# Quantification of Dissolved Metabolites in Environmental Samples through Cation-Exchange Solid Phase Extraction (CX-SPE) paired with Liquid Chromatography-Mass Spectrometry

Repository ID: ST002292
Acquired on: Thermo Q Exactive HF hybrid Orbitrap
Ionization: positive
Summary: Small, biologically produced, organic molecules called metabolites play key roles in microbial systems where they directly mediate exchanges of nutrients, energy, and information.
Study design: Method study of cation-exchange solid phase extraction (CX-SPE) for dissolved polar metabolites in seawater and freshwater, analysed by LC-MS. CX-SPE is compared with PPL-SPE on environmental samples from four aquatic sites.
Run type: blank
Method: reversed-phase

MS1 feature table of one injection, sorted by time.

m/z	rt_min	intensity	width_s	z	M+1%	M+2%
111.117	1.84	7.5e4	3	-	-	-
168.138	1.84	6.3e4	7	-	-	-
271.917	1.84	6.6e4	117	-	-	-
163.050	1.86	8.1e4	3	-	-	-
183.102	1.87	1.9e5	7	-	-	-
246.170	1.88	1.2e5	3	-	-	-
163.039	1.88	7.0e4	6	-	-	-
218.138	1.88	5.0e4	3	-	-	-
129.055	1.89	5.5e4	4	-	-	-
232.928	1.89	9.0e4	118	-	-	-
208.133	1.89	8.2e4	4	-	-	-
154.086	1.89	5.8e4	5	-	-	-
214.903	1.90	7.2e4	5	-	-	-
110.522	1.90	1.3e5	7	-	-	-
167.068	1.90	4.9e4	4	-	-	-
223.097	1.92	8.4e4	5	-	-	-
157.086	1.93	1.1e5	12	-	-	-
171.102	1.93	7.7e4	11	-	-	-
174.113	1.93	5.1e4	4	-	-	-
148.523	1.94	1.1e5	5	-	-	-
160.030	1.94	1.2e5	3	-	-	-
214.254	1.94	6.1e4	6	-	-	-
188.564	1.96	2.0e5	15	-	-	-
131.118	1.96	1.4e5	4	-	-	-
114.055	1.96	5.9e4	5	-	-	-
137.107	1.98	6.9e4	5	-	-	-
110.522	1.98	1.5e5	8	-	-	-
227.175	1.98	1.2e5	4	-	-	-
223.002	1.98	4.9e4	5	-	-	-
197.079	1.99	6.2e4	2	-	-	-
152.071	2.00	1.1e5	4	-	-	-
203.139	2.00	9.4e4	3	-	-	-
223.097	2.00	8.2e4	60	-	-	-
155.154	2.02	2.1e5	10	-	-	-
214.903	2.02	6.8e4	5	-	-	-
134.055	2.03	7.8e4	3	-	-	-
145.563	2.03	7.5e4	3	-	-	-
152.095	2.04	1.9e5	3	1	13	-
165.568	2.04	1.8e5	3	-	-	-
139.092	2.04	1.1e5	3	-	-	-
294.081	2.04	1.0e5	3	-	-	-
170.106	2.04	2.3e5	3	1	18	-
154.060	2.04	1.9e5	4	-	-	-
145.055	2.04	1.6e5	3	-	-	-
253.055	2.04	8.2e4	3	-	-	-
123.097	2.04	6.9e4	3	-	-	-
271.065	2.04	6.4e4	3	-	-	-
132.075	2.04	5.7e4	3	-	-	-
144.552	2.04	5.0e4	3	-	-	-
190.078	2.05	1.5e5	3	-	-	-
113.096	2.05	9.6e4	4	-	-	-
142.552	2.05	9.4e4	3	-	-	-
153.557	2.05	7.0e4	4	-	-	-
144.021	2.05	4.9e4	5	-	-	-
101.060	2.05	1.9e5	5	-	-	-
187.144	2.05	1.5e5	3	-	-	-
110.522	2.05	1.3e5	1	-	-	-
165.065	2.05	5.1e4	3	-	-	-
222.170	2.06	5.7e4	4	-	-	-
199.094	2.06	2.2e5	4	-	-	-
177.112	2.06	6.5e4	5	-	-	-
171.102	2.07	5.8e4	4	-	-	-
99.014	2.07	9.8e4	8	-	-	-
137.133	2.08	8.3e4	4	-	-	-
163.050	2.09	8.4e4	3	-	-	-
365.158	2.10	7.6e4	5	-	-	-
130.539	2.10	5.9e4	3	-	-	-
171.101	2.10	4.9e4	3	-	-	-
105.034	2.11	1.7e5	3	-	-	-
183.078	2.11	4.9e4	5	-	-	-
133.968	2.12	8.5e4	188	-	-	-
141.047	2.12	6.3e4	129	-	-	-
110.522	2.13	1.4e5	13	-	-	-
136.076	2.13	1.2e5	4	-	-	-
141.984	2.13	4.9e4	13	-	-	-
99.014	2.13	1.1e5	5	-	-	-
188.563	2.14	2.0e5	2	-	-	-
137.071	2.15	6.2e4	3	-	-	-
160.076	2.15	5.7e4	4	-	-	-
358.207	2.16	1.7e5	4	1	19	-
214.918	2.16	5.0e4	133	-	-	-
363.163	2.16	5.3e4	5	-	-	-
188.564	2.18	2.0e5	3	-	-	-
183.989	2.18	8.0e4	142	-	-	-
132.004	2.18	9.6e4	154	-	-	-
214.903	2.19	7.4e4	15	-	-	-
99.014	2.20	8.6e4	4	-	-	-
207.150	2.21	1.1e5	3	-	-	-
227.175	2.22	2.4e5	5	1	13	-
169.086	2.22	1.4e5	4	-	-	-
162.058	2.24	7.7e4	3	-	-	-
188.563	2.25	2.0e5	2	-	-	-
126.092	2.25	7.2e4	4	-	-	-
99.014	2.27	8.9e4	2	-	-	-
127.112	2.28	5.2e4	6	-	-	-
188.563	2.28	1.7e5	2	2	19	-
174.113	2.29	5.0e4	5	-	-	-
156.102	2.30	5.8e4	4	-	-	-
171.102	2.33	2.1e5	5	1	12	-
188.563	2.33	1.8e5	4	-	-	-
99.014	2.33	9.1e4	4	-	-	-
174.055	2.34	8.6e4	4	-	-	-
214.253	2.34	6.6e4	3	-	-	-
213.924	2.35	7.3e4	4	-	-	-
197.097	2.36	1.9e5	4	-	-	-
179.086	2.36	5.8e4	3	-	-	-
151.092	2.37	2.4e5	4	1	13	-
277.098	2.38	7.8e4	100	-	-	-
142.123	2.39	1.1e5	4	-	-	-
110.522	2.40	1.4e5	9	-	-	-
160.133	2.40	7.4e4	4	-	-	-
188.563	2.41	2.4e5	3	-	-	-
263.926	2.41	7.1e4	85	-	-	-
214.903	2.42	8.7e4	5	-	-	-
99.014	2.44	9.2e4	12	-	-	-
182.118	2.44	5.8e4	5	-	-	-
166.050	2.46	6.7e4	5	-	-	-
213.280	2.47	9.1e4	10	-	-	-
214.903	2.47	8.5e4	3	-	-	-
217.107	2.47	6.9e4	3	-	-	-
184.133	2.48	9.1e4	5	-	-	-
143.118	2.48	5.3e4	4	-	-	-
140.068	2.48	5.1e4	88	-	-	-
296.171	2.49	5.1e4	5	-	-	-
109.102	2.51	1.6e5	9	-	-	-
188.563	2.51	2.2e5	13	-	-	-
187.144	2.52	1.2e5	4	-	-	-
170.118	2.52	7.8e4	3	-	-	-
135.044	2.53	1.6e5	5	-	-	-
125.060	2.55	3.0e5	5	1	7	-
144.031	2.57	1.5e5	4	-	-	-
132.524	2.57	1.1e5	3	-	-	-
190.072	2.58	2.9e5	4	-	-	-
169.035	2.58	8.5e4	4	-	-	-
251.008	2.58	6.8e4	4	-	-	-
214.903	2.58	6.1e4	4	-	-	-
168.055	2.59	7.1e4	4	-	-	-
99.014	2.59	9.3e4	11	-	-	-
130.967	2.61	1.0e5	19	-	-	-
99.513	2.62	1.9e5	46	-	-	-
126.092	2.62	2.3e5	4	-	-	-
129.091	2.63	1.2e5	17	-	-	-
145.134	2.64	1.6e5	5	-	-	-
110.522	2.64	1.4e5	16	-	-	-
127.021	2.64	6.8e4	5	-	-	-
123.117	2.65	1.1e5	7	-	-	-
139.112	2.66	9.3e4	14	-	-	-
155.107	2.69	1.5e5	6	-	-	-
180.102	2.69	9.1e4	5	-	-	-
172.133	2.70	9.7e4	6	-	-	-
210.107	2.72	5.2e4	4	-	-	-
188.563	2.72	2.1e5	8	-	-	-
121.101	2.72	5.5e4	10	-	-	-
184.133	2.73	2.0e5	4	1	16	-
229.191	2.73	7.4e4	4	-	-	-
214.143	2.74	8.5e4	4	-	-	-
186.113	2.74	8.3e4	4	-	-	-
109.065	2.74	2.5e5	4	1	8	-
123.081	2.74	1.0e5	5	-	-	-
169.086	2.75	2.9e5	5	1	13	-
191.068	2.75	5.0e4	4	-	-	-
111.081	2.76	2.0e5	11	-	-	-
99.014	2.76	9.1e4	1	-	-	-
188.128	2.76	6.4e4	4	-	-	-
232.154	2.76	1.2e5	5	-	-	-
130.123	2.77	6.9e4	9	-	-	-
99.014	2.78	9.3e4	2	-	-	-
214.903	2.78	7.6e4	12	-	-	-
188.563	2.79	2.0e5	3	-	-	-
102.533	2.79	7.5e4	64	-	-	-
416.286	2.80	1.7e5	6	1	19	-
122.547	2.81	3.8e5	91	-	-	-
371.228	2.81	1.3e5	5	-	-	-
226.090	2.82	1.2e5	5	-	-	-
409.184	2.82	4.9e4	5	-	-	-
158.096	2.83	7.7e4	8	-	-	-
99.014	2.83	7.3e4	4	-	-	-
166.086	2.84	9.3e4	5	-	-	-
140.107	2.84	5.8e4	6	-	-	-
156.081	2.84	5.4e4	6	-	-	-
188.563	2.85	2.2e5	3	-	-	-
171.102	2.85	1.3e5	12	-	-	-
213.924	2.85	9.6e4	3	-	-	-
137.096	2.85	5.2e4	7	-	-	-
157.047	2.87	3.3e5	188	-	-	-
110.522	2.87	1.3e5	16	-	-	-
216.159	2.87	6.4e4	11	-	-	-
177.055	2.87	1.9e5	83	-	-	-
153.091	2.87	1.4e5	17	-	-	-
188.563	2.88	2.5e5	5	-	-	-
402.234	2.88	9.7e4	5	-	-	-
214.253	2.88	6.4e4	3	-	-	-
193.084	2.89	6.0e4	6	-	-	-
214.903	2.89	8.0e4	3	-	-	-
136.039	2.91	5.4e4	7	-	-	-
99.014	2.93	8.8e4	6	-	-	-
147.055	2.93	6.8e4	6	-	-	-
191.023	2.94	8.3e4	7	-	-	-
223.000	2.94	7.6e4	10	-	-	-
131.064	2.94	9.0e4	5	-	-	-
